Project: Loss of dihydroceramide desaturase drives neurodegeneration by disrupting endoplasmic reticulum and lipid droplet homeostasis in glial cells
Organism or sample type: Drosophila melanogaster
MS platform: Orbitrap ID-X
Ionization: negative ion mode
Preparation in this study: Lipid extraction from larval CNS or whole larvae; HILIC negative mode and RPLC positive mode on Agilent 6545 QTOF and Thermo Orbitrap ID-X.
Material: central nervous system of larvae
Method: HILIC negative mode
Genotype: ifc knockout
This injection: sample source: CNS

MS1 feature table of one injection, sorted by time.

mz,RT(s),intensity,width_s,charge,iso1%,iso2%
150.056,462,2.2e3,23,-,-,-
122.036,462,2.2e3,46,-,-,-
108.045,462,1.8e3,17,-,-,-
96.959,464,2.1e4,8,-,-,-
356.999,464,1.5e4,10,-,-,-
519.053,464,1.2e4,10,-,-,-
255.229,464,1.1e4,27,-,-,-
80.965,464,9.9e3,189,-,-,-
356.990,464,9.9e3,10,-,-,-
378.982,464,8.0e3,11,-,-,-
116.025,464,5.9e3,111,-,-,-
157.123,464,5.4e3,25,-,-,-
144.975,464,4.9e3,29,-,-,-
164.072,464,4.2e3,69,-,-,-
199.001,464,3.9e3,10,-,-,-
118.041,464,3.5e3,23,-,-,-
196.895,464,3.5e3,8,-,-,-
111.056,464,3.3e3,27,-,-,-
160.962,464,2.4e3,8,-,-,-
156.041,464,2.4e3,19,-,-,-
378.972,464,2.4e3,11,-,-,-
174.937,464,2.4e3,10,-,-,-
86.025,464,2.3e3,42,-,-,-
127.015,464,2.3e3,27,-,-,-
476.959,464,2.2e3,10,-,-,-
184.051,464,2.1e3,75,-,-,-
337.000,464,2.1e3,8,-,-,-
171.139,464,2.1e3,99,-,-,-
158.082,464,2.0e3,17,-,-,-
110.036,464,1.9e3,29,-,-,-
143.071,464,1.9e3,69,-,-,-
99.019,466,8.5e3,29,-,-,-
111.020,466,6.0e3,61,-,-,-
107.934,466,3.5e3,8,-,-,-
100.040,466,3.1e3,29,-,-,-
130.931,466,3.1e3,15,-,-,-
349.018,466,2.9e3,8,-,-,-
115.051,466,2.8e3,27,-,-,-
541.036,466,2.7e3,8,-,-,-
122.025,466,2.3e3,48,-,-,-
166.957,466,1.8e3,11,-,-,-
135.045,468,6.7e3,15,1,11,-
135.945,468,5.7e3,21,-,-,-
78.958,468,5.3e3,15,-,-,-
85.029,468,3.2e3,19,-,-,-
259.014,468,3.0e3,8,-,-,-
288.950,468,2.7e3,15,-,-,-
107.050,468,2.3e3,27,-,-,-
151.051,468,2.0e3,78,-,-,-
90.010,470,1.7e4,63,-,-,-
95.025,470,8.2e3,113,-,-,-
103.040,470,7.1e3,310,-,-,-
402.995,470,5.9e3,10,-,-,-
186.965,470,5.5e3,10,-,-,-
262.953,470,4.0e3,11,-,-,-
125.035,470,3.8e3,19,-,-,-
112.040,470,2.8e3,34,-,-,-
127.051,470,2.6e3,15,-,-,-
210.972,470,2.4e3,13,-,-,-
171.910,470,2.3e3,11,-,-,-
244.021,470,1.9e3,11,-,-,-
73.029,470,1.8e3,10,-,-,-
93.019,472,4.1e3,31,-,-,-
162.031,472,3.2e3,40,-,-,-
665.217,472,2.9e3,11,-,-,-
115.040,472,2.8e3,19,-,-,-
87.045,472,2.8e3,21,-,-,-
169.098,472,2.2e3,33,-,-,-
130.051,474,3.9e3,11,-,-,-
118.041,474,3.4e3,34,-,-,-
81.046,474,2.5e3,8,-,-,-
137.940,474,2.4e3,40,-,-,-
186.965,476,3.5e3,8,-,-,-
132.057,476,2.6e3,19,-,-,-
154.942,476,2.2e3,23,-,-,-
122.025,476,1.9e3,11,-,-,-
95.952,476,1.8e3,10,-,-,-
98.955,478,6.3e3,8,-,-,-
98.964,478,4.4e3,12,-,-,-
97.959,478,4.0e3,6,-,-,-
107.934,478,3.6e3,11,-,-,-
203.104,478,3.1e3,8,-,-,-
216.919,478,3.1e3,13,-,-,-
158.934,478,2.1e3,13,-,-,-
194.925,480,2.5e4,8,-,-,-
118.942,480,1.6e4,13,-,-,-
174.937,480,1.4e4,8,-,-,-
196.923,480,1.2e4,8,-,-,-
216.909,480,1.2e4,8,-,-,-
173.495,480,4.5e3,31,-,-,-
270.926,480,3.3e3,13,-,-,-
110.025,480,3.1e3,19,-,-,-
162.982,480,2.7e3,11,-,-,-
171.102,480,2.6e3,19,-,-,-
252.915,480,2.5e3,8,-,-,-
118.941,480,2.3e3,13,-,-,-
125.900,482,5.4e3,27,-,-,-
94.030,482,2.6e3,23,-,-,-
505.990,484,1.2e4,11,-,-,-
351.038,484,5.8e3,8,-,-,-
142.041,484,2.7e3,15,-,-,-
81.046,484,2.3e3,19,-,-,-
105.019,484,2.0e3,34,-,-,-
78.959,485,2.0e4,11,-,-,-
226.942,485,7.4e3,11,-,-,-
135.045,485,6.6e3,21,-,-,-
527.958,485,5.7e3,13,-,-,-
370.978,485,5.5e3,10,-,-,-
275.053,485,4.8e3,10,-,-,-
274.981,485,4.6e3,10,-,-,-
130.051,485,4.2e3,13,-,-,-
147.030,485,3.7e3,11,-,-,-
426.022,485,3.1e3,15,-,-,-
85.029,485,2.9e3,10,-,-,-
304.935,485,2.9e3,11,-,-,-
170.997,485,2.9e3,25,-,-,-
284.911,485,2.4e3,8,-,-,-
351.048,485,2.0e3,10,-,-,-
125.035,487,3.6e3,10,-,-,-
112.004,487,3.2e3,21,-,-,-
156.041,487,2.7e3,21,-,-,-
143.035,487,2.7e3,34,-,-,-
98.967,487,2.7e3,31,-,-,-
426.024,487,2.4e3,11,-,-,-
162.067,487,2.3e3,17,-,-,-
132.056,487,2.3e3,8,-,-,-
282.963,487,2.0e3,11,-,-,-
196.867,487,2.0e3,50,-,-,-
102.020,489,5.3e3,31,-,-,-
142.041,489,3.4e3,11,-,-,-
260.125,489,3.4e3,10,-,-,-
242.115,489,2.8e3,11,-,-,-
166.957,489,2.7e3,8,-,-,-
269.249,489,2.5e3,90,-,-,-
123.056,489,2.4e3,21,-,-,-
103.999,489,2.2e3,48,-,-,-
138.031,491,7.0e3,17,-,-,-
206.968,491,5.9e3,17,-,-,-
159.031,491,5.5e3,11,-,-,-
132.020,491,4.9e3,25,-,-,-
135.945,491,4.5e3,15,-,-,-
157.123,491,4.4e3,11,-,-,-
117.019,491,4.1e3,29,-,-,-
137.035,491,3.8e3,27,-,-,-
124.040,491,3.7e3,27,-,-,-
237.125,491,3.7e3,193,-,-,-
144.057,491,3.6e3,40,-,-,-
402.012,491,3.1e3,8,-,-,-
165.030,491,2.7e3,71,-,-,-
122.025,491,2.4e3,19,-,-,-
107.050,491,2.3e3,11,-,-,-
174.947,491,2.2e3,11,-,-,-
143.071,491,2.2e3,31,-,-,-
135.020,491,2.2e3,13,-,-,-
216.928,491,2.1e3,25,-,-,-
74.991,491,2.0e3,61,-,-,-
158.047,491,2.0e3,23,-,-,-
135.056,491,1.9e3,71,-,-,-
122.967,491,1.9e3,13,-,-,-
109.041,493,5.5e3,92,-,-,-
96.009,493,4.9e3,63,-,-,-
120.057,493,3.2e3,11,-,-,-
136.040,493,2.7e3,21,-,-,-
196.939,493,2.2e3,15,-,-,-
118.951,493,2.2e3,21,-,-,-
91.030,495,2.4e4,17,1,6,-
157.052,495,1.2e4,17,-,-,-
141.030,495,3.9e3,11,-,-,-
155.046,495,3.9e3,15,-,-,-
162.031,495,3.3e3,15,-,-,-
171.103,495,3.1e3,11,-,-,-
117.929,495,3.0e3,15,-,-,-
86.025,495,3.0e3,23,-,-,-
103.015,495,2.6e3,23,-,-,-
144.020,495,2.6e3,13,-,-,-
94.993,495,2.1e3,31,-,-,-
146.025,495,2.0e3,57,-,-,-
304.945,495,2.0e3,23,-,-,-
122.907,495,1.8e3,42,-,-,-
85.004,495,1.8e3,11,-,-,-
255.229,497,1.1e4,17,-,-,-
126.903,497,1.0e4,38,-,-,-
283.259,497,5.8e3,13,-,-,-
130.051,497,4.6e3,15,-,-,-
133.041,497,4.2e3,40,-,-,-
136.051,497,4.2e3,86,-,-,-
166.957,497,3.7e3,8,-,-,-
87.045,497,3.4e3,19,-,-,-
139.051,497,3.2e3,21,-,-,-
129.030,497,2.8e3,17,-,-,-
194.947,497,2.6e3,27,-,-,-
134.036,497,2.4e3,31,-,-,-
164.046,497,2.2e3,15,-,-,-
156.057,497,2.1e3,27,-,-,-
159.066,497,1.9e3,34,-,-,-
228.950,497,1.9e3,19,-,-,-
108.045,497,1.9e3,15,-,-,-
78.959,499,2.4e4,15,-,-,-
166.973,499,6.0e3,6,-,-,-
78.958,499,5.3e3,10,-,-,-
